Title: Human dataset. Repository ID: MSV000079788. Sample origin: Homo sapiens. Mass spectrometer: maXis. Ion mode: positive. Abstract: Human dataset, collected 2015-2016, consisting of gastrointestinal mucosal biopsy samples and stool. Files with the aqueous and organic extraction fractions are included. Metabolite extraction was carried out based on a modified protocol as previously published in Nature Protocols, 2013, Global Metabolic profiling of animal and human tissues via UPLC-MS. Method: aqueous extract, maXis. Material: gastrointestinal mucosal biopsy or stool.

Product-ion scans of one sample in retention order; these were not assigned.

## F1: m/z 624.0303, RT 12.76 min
393.970, 39
413.975, 26
415.970, 22
455.987, 28
475.992, 22
477.989, 58
540.005, 147
558.015, 45
622.029, 999
624.034, 28

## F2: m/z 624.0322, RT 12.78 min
393.970, 39
413.978, 29
415.974, 26
455.987, 27
475.991, 34
477.988, 71
540.005, 166
541.007, 21
558.016, 51
622.028, 999
624.033, 32

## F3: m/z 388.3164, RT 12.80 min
101.061, 142
103.953, 44
105.067, 69
111.043, 64
113.050, 56
121.031, 79
129.053, 102
130.056, 48
149.022, 999
150.026, 55
157.058, 49
162.908, 78
167.033, 54
175.151, 55
190.903, 52
193.161, 77
193.875, 44
198.967, 50
202.021, 48
203.031, 61
207.030, 58
207.880, 47
225.076, 61
233.902, 66
240.101, 59
251.913, 62
260.841, 50
261.159, 75
275.903, 46
279.158, 59
281.128, 44
299.059, 48
343.158, 57
343.298, 66
357.210, 66
369.146, 58

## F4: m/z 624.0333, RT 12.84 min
331.953, 22
393.971, 24
413.975, 20
415.972, 27
455.987, 30
475.993, 22
477.989, 61
540.005, 148
541.006, 21
558.017, 58
622.029, 999
624.034, 30

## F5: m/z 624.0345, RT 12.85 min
393.972, 28
413.976, 21
415.973, 25
455.986, 28
475.992, 31
477.989, 38
540.005, 123
558.015, 46
622.029, 999

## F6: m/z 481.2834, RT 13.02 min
100.970, 131
137.095, 87
160.963, 69
170.087, 77
171.003, 115
177.121, 113
184.888, 117
236.951, 95
239.240, 87
254.272, 118
258.269, 95
274.116, 91
277.917, 87
279.151, 111
280.268, 120
328.825, 104
343.216, 102
349.186, 75
352.260, 91
357.168, 80
369.329, 82
379.173, 71
383.228, 82
389.428, 84
397.107, 100
399.364, 98
403.945, 80
404.809, 77
406.106, 82
418.244, 98
431.395, 102
441.285, 111
443.204, 93
443.325, 84
478.463, 109
481.281, 999

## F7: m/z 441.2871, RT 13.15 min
93.946, 85
97.063, 119
98.972, 127
107.079, 99
121.103, 95
136.116, 84
145.930, 112
147.060, 110
149.129, 129
159.079, 82
166.091, 85
171.057, 79
189.170, 82
202.110, 89
207.168, 87
213.101, 100
214.252, 147
225.054, 84
242.294, 109
253.086, 89
271.324, 99
275.069, 80
284.002, 100
307.143, 82
309.062, 104
315.145, 87
325.212, 82
328.115, 84
329.204, 82
343.426, 82
344.868, 85
347.316, 94
354.158, 92
438.493, 999
439.498, 294
441.287, 322

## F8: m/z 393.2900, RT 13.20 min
116.967, 64
122.136, 90
135.098, 67
140.976, 71
143.015, 70
149.018, 161
158.996, 58
161.038, 80
163.068, 58
167.033, 78
167.105, 61
169.025, 69
170.992, 70
172.986, 71
184.979, 74
185.001, 75
192.896, 80
207.065, 82
211.763, 58
223.120, 74
228.058, 68
233.105, 61
257.096, 59
266.095, 57
281.164, 170
313.193, 58
313.939, 58
324.275, 59
340.160, 76
345.235, 59
347.113, 58
349.220, 88
364.164, 67
364.206, 64
370.687, 61
393.290, 999

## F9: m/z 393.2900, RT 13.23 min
116.981, 53
128.982, 57
130.999, 49
133.955, 62
133.971, 51
145.012, 60
148.971, 55
149.018, 55
153.016, 60
155.088, 67
157.015, 96
164.911, 49
165.054, 65
170.988, 65
174.988, 109
177.004, 115
179.025, 65
181.047, 58
183.058, 49
184.989, 57
185.011, 58
189.002, 97
200.121, 57
209.085, 68
212.893, 52
212.994, 53
223.854, 66
227.042, 52
281.166, 159
289.276, 58
303.217, 49
311.156, 66
349.229, 81
363.065, 64
376.361, 54
393.290, 999

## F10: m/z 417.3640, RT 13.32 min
124.090, 97
141.139, 77
147.008, 103
148.032, 75
149.020, 999
151.056, 93
155.173, 88
158.959, 85
164.001, 65
167.031, 82
179.172, 80
181.877, 67
184.890, 100
195.114, 77
219.054, 115
221.077, 64
222.871, 75
225.941, 75
241.909, 72
245.839, 69
247.075, 67
253.094, 72
277.108, 74
278.891, 80
279.140, 85
312.895, 64
321.198, 88
322.964, 77
326.014, 95
333.116, 74
355.729, 90
358.031, 103
363.244, 74
397.295, 93
415.289, 203
417.366, 201

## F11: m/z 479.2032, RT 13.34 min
65.953, 95
168.032, 87
182.884, 49
184.890, 55
184.990, 50
193.043, 68
195.006, 57
195.114, 50
214.993, 66
224.069, 88
225.873, 53
226.031, 51
227.041, 62
239.070, 51
275.196, 73
301.158, 53
309.109, 57
310.302, 46
320.137, 61
325.035, 51
340.958, 65
345.085, 47
345.188, 53
347.169, 53
357.923, 59
360.039, 63
364.966, 59
428.895, 46
445.771, 81
458.297, 71
464.530, 49
474.142, 53
475.415, 71
476.411, 81
477.327, 59
479.204, 999

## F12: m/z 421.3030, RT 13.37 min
97.101, 98
98.955, 79
112.993, 102
135.113, 122
149.018, 140
150.027, 122
156.039, 78
169.031, 100
170.092, 76
170.991, 111
172.982, 91
174.982, 78
181.058, 94
184.887, 143
184.984, 92
185.007, 102
185.948, 98
186.974, 86
190.096, 105
191.114, 84
208.015, 83
216.099, 83
233.194, 108
272.302, 91
309.183, 79
311.143, 89
326.011, 86
342.233, 83
365.240, 218
366.244, 78
367.245, 168
391.265, 100
397.965, 102
419.261, 79
419.349, 79
421.306, 999

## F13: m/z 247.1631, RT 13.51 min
118.963, 159
122.058, 61
124.085, 999
124.139, 67
125.083, 99
125.851, 63
127.832, 67
145.018, 75
147.062, 73
147.115, 109
148.085, 289
149.019, 61
149.089, 84
149.993, 106
150.059, 65
161.105, 73
163.948, 109
164.086, 55
165.110, 364
177.098, 87
181.072, 63
187.105, 65
190.099, 97
191.143, 75
206.135, 108
230.136, 68
230.157, 70

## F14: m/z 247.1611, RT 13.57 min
102.965, 68
107.058, 70
123.073, 59
124.084, 999
125.082, 58
132.992, 65
143.079, 77
148.083, 231
149.066, 111
149.083, 127
165.109, 142
166.064, 74
166.111, 127
168.220, 65
172.070, 72
173.127, 55
205.083, 83
206.140, 75
207.117, 102
221.008, 117
237.893, 71
245.184, 74

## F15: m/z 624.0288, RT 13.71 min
331.952, 26
393.967, 51
413.973, 21
455.983, 23
475.990, 46
477.985, 64
540.002, 164
558.012, 61
622.025, 999
624.031, 28

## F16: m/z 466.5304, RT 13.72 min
111.111, 88
132.989, 71
149.128, 83
157.007, 103
158.964, 91
165.007, 71
177.001, 187
181.051, 79
184.886, 93
185.119, 113
185.140, 83
189.002, 64
197.014, 99
205.014, 74
207.046, 88
214.255, 89
259.243, 89
268.034, 81
270.310, 104
273.102, 77
296.190, 66
304.072, 94
307.169, 86
314.965, 69
321.233, 103
323.253, 72
341.170, 74
371.144, 81
385.120, 91
387.323, 72
417.389, 74
420.982, 130
438.432, 118
464.190, 91
464.235, 113
466.531, 999

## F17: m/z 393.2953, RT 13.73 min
93.065, 96
98.970, 92
107.081, 92
109.102, 87
118.064, 169
119.074, 95
121.092, 114
134.097, 243
135.099, 87
142.160, 88
146.055, 79
149.029, 100
164.079, 92
184.071, 80
194.107, 98
199.017, 79
215.018, 101
237.110, 82
272.173, 106
277.177, 90
281.169, 186
290.237, 92
296.160, 98
300.175, 77
313.155, 109
317.875, 85
324.286, 117
327.081, 79
335.215, 90
337.177, 124
355.126, 82
355.381, 96
378.343, 109
391.218, 157
391.359, 85
393.294, 999

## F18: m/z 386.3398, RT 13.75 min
109.100, 50
123.075, 54
124.988, 70
130.063, 57
147.005, 48
153.129, 52
161.017, 50
173.138, 62
174.125, 46
177.163, 43
179.994, 60
189.124, 54
215.885, 52
227.123, 52
244.161, 55
246.178, 60
247.118, 38
249.932, 54
272.128, 50
285.053, 48
286.837, 51
287.151, 57
301.158, 46
312.800, 43
317.050, 63
317.256, 45
319.224, 42
322.096, 40
327.038, 55
334.263, 39
338.327, 50
371.319, 52
372.307, 40
384.208, 55
384.341, 41
386.338, 999

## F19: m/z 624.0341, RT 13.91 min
393.972, 30
413.978, 24
415.971, 25
455.986, 24
475.993, 31
477.989, 52
540.006, 119
558.017, 48
622.030, 999
624.033, 24

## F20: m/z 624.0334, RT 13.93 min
331.955, 33
393.969, 38
413.977, 22
415.971, 27
455.988, 34
475.994, 45
477.990, 52
540.006, 149
558.018, 36
622.030, 999
624.035, 31

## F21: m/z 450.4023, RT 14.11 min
45.028, 40
112.995, 48
123.038, 44
126.093, 41
134.091, 95
140.140, 38
141.161, 37
181.949, 53
182.892, 39
184.890, 44
185.894, 40
190.156, 108
242.101, 44
244.833, 40
269.146, 40
271.165, 38
280.031, 43
280.105, 40
288.085, 39
315.220, 49
322.258, 55
326.284, 44
337.268, 35
339.279, 39
352.106, 40
378.309, 37
393.225, 49
393.990, 35
394.286, 34
403.189, 35
404.207, 40
406.765, 40
417.207, 38
448.275, 75
448.389, 35
450.400, 999

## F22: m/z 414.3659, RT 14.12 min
142.937, 39
146.999, 38
162.898, 33
172.130, 38
176.088, 27
179.103, 33
181.045, 31
184.887, 36
185.114, 27
185.152, 31
207.173, 25
208.124, 27
213.004, 28
216.921, 23
225.127, 27
231.154, 38
237.784, 41
245.168, 34
246.173, 38
249.075, 67
257.110, 24
277.221, 42
281.100, 41
298.144, 29
300.824, 28
301.130, 29
307.723, 29
322.214, 28
332.268, 34
345.195, 24
356.214, 24
357.171, 24
372.340, 24
395.287, 33
400.372, 31
414.366, 999

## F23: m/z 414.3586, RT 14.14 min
176.062, 129
184.878, 104
184.973, 98
190.044, 98
194.110, 86
204.017, 92
233.083, 90
234.113, 127
242.837, 111
244.124, 111
244.164, 143
245.122, 133
247.080, 106
251.124, 100
258.801, 80
260.765, 164
262.218, 121
270.143, 123
277.091, 90
301.150, 104
302.140, 119
304.224, 84
313.185, 86
326.975, 86
327.220, 149
353.160, 96
357.198, 86
369.226, 80
371.228, 106
374.796, 90
375.246, 92
387.176, 92
395.265, 121
400.345, 113
412.297, 86
414.359, 999

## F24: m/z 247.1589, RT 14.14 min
107.053, 98
108.058, 83
124.083, 999
125.082, 65
138.054, 51
148.081, 340
149.069, 87
149.086, 180
159.065, 67
165.110, 110
186.181, 95
187.088, 87
189.110, 62
190.096, 70
206.129, 94
230.146, 65
235.094, 64
235.133, 121
245.131, 65

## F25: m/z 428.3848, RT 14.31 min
87.872, 25
145.949, 26
157.090, 29
158.963, 35
159.079, 22
165.086, 22
176.066, 20
198.994, 42
200.993, 20
223.102, 21
245.165, 20
246.181, 26
259.099, 21
269.015, 20
271.148, 22
271.990, 21
272.144, 24
287.214, 27
292.144, 37
293.215, 21
295.049, 23
299.150, 20
300.347, 21
318.060, 24
327.227, 36
331.156, 23
340.224, 23
341.181, 24
343.235, 38
345.147, 23
383.297, 20
388.255, 20
412.348, 25
413.365, 32
426.287, 31
428.385, 999

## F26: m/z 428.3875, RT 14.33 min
124.886, 75
158.014, 51
158.966, 168
163.000, 52
168.032, 56
170.191, 64
185.989, 58
197.018, 75
215.078, 50
219.956, 86
231.165, 61
233.081, 68
234.054, 64
234.075, 50
255.063, 77
256.057, 51
258.167, 55
259.117, 71
296.151, 63
296.178, 54
311.294, 142
312.306, 46
315.190, 52
316.822, 51
323.308, 49
327.224, 157
330.915, 50
371.192, 54
371.253, 65
373.228, 55
391.141, 46
413.365, 57
418.859, 52
425.282, 49
426.293, 71
428.390, 999

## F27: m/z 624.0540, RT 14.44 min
393.982, 31
413.988, 30
415.985, 34
456.001, 24
476.007, 35
478.004, 66
540.020, 140
558.031, 49
622.048, 999
624.054, 23

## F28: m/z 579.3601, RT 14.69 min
140.040, 75
141.020, 84
176.075, 78
190.027, 76
229.963, 72
238.905, 58
242.934, 90
243.948, 57
256.102, 81
280.072, 82
307.125, 87
308.116, 75
313.829, 82
315.193, 123
322.837, 60
327.022, 70
327.233, 87
331.248, 63
340.850, 94
355.841, 61
373.237, 81
374.232, 58
375.255, 79
383.198, 60
406.684, 58
409.184, 78
410.191, 87
414.275, 61
456.354, 76
479.528, 61
484.385, 70
493.249, 69
535.229, 70
576.414, 66
577.390, 166
579.356, 999

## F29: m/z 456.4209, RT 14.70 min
106.074, 56
149.052, 65
158.962, 51
179.860, 49
187.143, 66
221.897, 48
236.219, 55
245.102, 57
256.067, 63
263.064, 46
266.104, 49
276.938, 58
285.814, 66
291.083, 44
291.114, 58
295.082, 61
301.022, 51
313.136, 61
315.201, 57
318.218, 62
321.254, 42
325.120, 42
332.150, 54
340.186, 54
342.849, 58
372.208, 54
373.317, 55
374.828, 58
399.159, 44
414.259, 66
420.851, 44
422.841, 63
425.521, 52
430.843, 55
441.667, 54
456.420, 999

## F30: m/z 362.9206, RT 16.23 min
90.976, 96
107.965, 109
123.962, 120
137.102, 131
139.121, 116
146.975, 105
150.978, 109
158.962, 999
191.024, 105
193.040, 125
197.079, 107
198.987, 104
203.048, 98
210.987, 107
212.984, 98
215.130, 98
225.136, 107
226.948, 381
230.159, 102
243.028, 104
244.029, 120
255.065, 125
256.904, 116
268.056, 213
268.292, 109
278.962, 116
279.945, 136
280.040, 133
280.142, 134
284.071, 173
294.926, 113
308.939, 107
309.090, 122
360.334, 125
361.104, 116
361.357, 131
